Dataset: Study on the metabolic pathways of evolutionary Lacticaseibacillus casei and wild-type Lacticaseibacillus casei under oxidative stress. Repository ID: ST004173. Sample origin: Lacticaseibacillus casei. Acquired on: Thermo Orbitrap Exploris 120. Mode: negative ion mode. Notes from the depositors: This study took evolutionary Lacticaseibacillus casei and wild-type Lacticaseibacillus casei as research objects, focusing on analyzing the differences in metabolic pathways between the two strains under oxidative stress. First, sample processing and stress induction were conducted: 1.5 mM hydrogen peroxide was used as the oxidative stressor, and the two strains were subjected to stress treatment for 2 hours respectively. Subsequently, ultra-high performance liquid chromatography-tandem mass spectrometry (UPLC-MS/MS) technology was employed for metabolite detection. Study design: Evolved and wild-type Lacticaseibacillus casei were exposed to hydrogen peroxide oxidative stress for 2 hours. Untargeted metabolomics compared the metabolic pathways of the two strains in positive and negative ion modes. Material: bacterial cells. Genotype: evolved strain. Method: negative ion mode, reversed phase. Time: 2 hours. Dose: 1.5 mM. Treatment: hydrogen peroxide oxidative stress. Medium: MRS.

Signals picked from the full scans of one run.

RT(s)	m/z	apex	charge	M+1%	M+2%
39	226.0027	3.2e6	-	-	-
39	360.0968	2.6e6	-	-	-
39	341.1088	2.1e6	-	-	-
39	122.9757	1.7e6	-	-	-
39	733.0167	1.6e6	-	-	-
39	405.0915	1.5e6	-	-	-
39	268.9833	1.2e6	-	-	-
39	639.7653	1.1e6	-	-	-
39	351.0337	9.5e5	-	-	-
39	266.0340	8.3e5	-	-	-
39	359.0831	8.3e5	-	-	-
39	316.9097	7.4e5	-	-	-
40	338.0775	3.0e6	-	-	-
40	381.0844	2.5e6	-	-	-
40	217.0829	2.2e6	-	-	-
40	484.0970	2.1e6	-	-	-
40	388.0763	2.1e6	-	-	-
40	375.1148	2.1e6	-	-	-
40	290.0993	2.1e6	-	-	-
40	96.9632	1.9e6	-	-	-
40	672.9955	1.7e6	-	-	-
40	608.8360	1.7e6	-	-	-
40	308.0672	1.3e6	-	-	-
40	770.9717	1.2e6	-	-	-
40	253.0139	1.1e6	-	-	-
40	575.0176	1.1e6	-	-	-
40	541.1362	1.0e6	-	-	-
40	233.0245	1.0e6	-	-	-
40	437.0701	9.9e5	-	-	-
40	521.1732	6.8e5	-	-	-
40	318.0596	6.6e5	-	-	-
40	353.0532	2.5e6	-	-	-
40	526.8328	2.5e6	-	-	-
40	754.9988	2.4e6	-	-	-
40	532.8422	2.2e6	-	-	-
40	247.0936	2.1e6	-	-	-
40	159.9652	2.0e6	-	-	-
40	231.0277	1.8e6	-	-	-
40	440.0626	1.7e6	-	-	-
40	630.8173	1.4e6	-	-	-
40	507.1568	1.4e6	-	-	-
40	359.0498	1.4e6	-	-	-
40	315.0100	1.4e6	-	-	-
40	72.9931	1.3e6	-	-	-
40	259.8084	1.3e6	-	-	-
40	291.0029	1.1e6	-	-	-
40	345.0705	1.0e6	-	-	-
40	395.0632	1.0e6	-	-	-
40	565.0111	9.6e5	-	-	-
40	265.0136	9.2e5	-	-	-
40	96.9560	8.9e5	-	-	-
40	137.9866	8.9e5	-	-	-
40	646.7911	8.7e5	-	-	-
40	151.0248	8.4e5	-	-	-
40	776.9812	7.1e5	-	-	-
40	228.0281	7.1e5	-	-	-
40	196.9762	5.5e5	-	-	-
40	168.9907	4.8e5	-	-	-
40	98.9559	3.4e6	-	-	-
40	270.0288	2.8e6	-	-	-
40	247.0404	2.1e6	-	-	-
40	351.0734	2.1e6	-	-	-
40	307.0463	1.9e6	-	-	-
40	323.0427	1.6e6	-	-	-
40	152.9959	1.6e6	-	-	-
40	279.0528	1.4e6	-	-	-
40	450.8380	1.2e6	-	-	-
40	336.0621	1.2e6	-	-	-
40	257.8113	1.1e6	-	-	-
40	404.1050	1.1e6	-	-	-
40	334.1255	8.3e5	-	-	-
40	284.9994	7.9e5	-	-	-
40	83.0138	7.7e5	-	-	-
40	347.1207	6.9e5	-	-	-
40	269.0448	5.8e5	-	-	-
41	197.8080	3.1e6	-	-	-
41	413.1092	2.8e6	-	-	-
41	195.8109	2.7e6	-	-	-
41	323.0792	2.3e6	-	-	-
41	275.0886	1.8e6	-	-	-
41	232.8933	1.6e6	-	-	-
41	199.8051	1.5e6	-	-	-
41	344.0864	9.1e5	-	-	-
41	236.0777	7.5e5	-	-	-
41	352.8616	7.2e5	-	-	-
41	249.0423	7.2e5	-	-	-
41	405.1266	7.1e5	-	-	-
41	155.0020	7.1e5	-	-	-
41	334.9918	7.1e5	-	-	-
41	230.9912	6.7e5	-	-	-
41	191.0561	6.7e5	-	-	-
41	292.0721	5.6e5	-	-	-
41	102.0278	4.7e5	-	-	-
41	372.0826	3.1e6	-	-	-
41	154.9283	2.6e6	-	-	-
41	354.1074	2.6e6	-	-	-
41	256.1303	2.5e6	-	-	-
41	247.0224	2.5e6	-	-	-
41	314.8956	2.4e6	-	-	-
41	261.0728	1.4e6	-	-	-
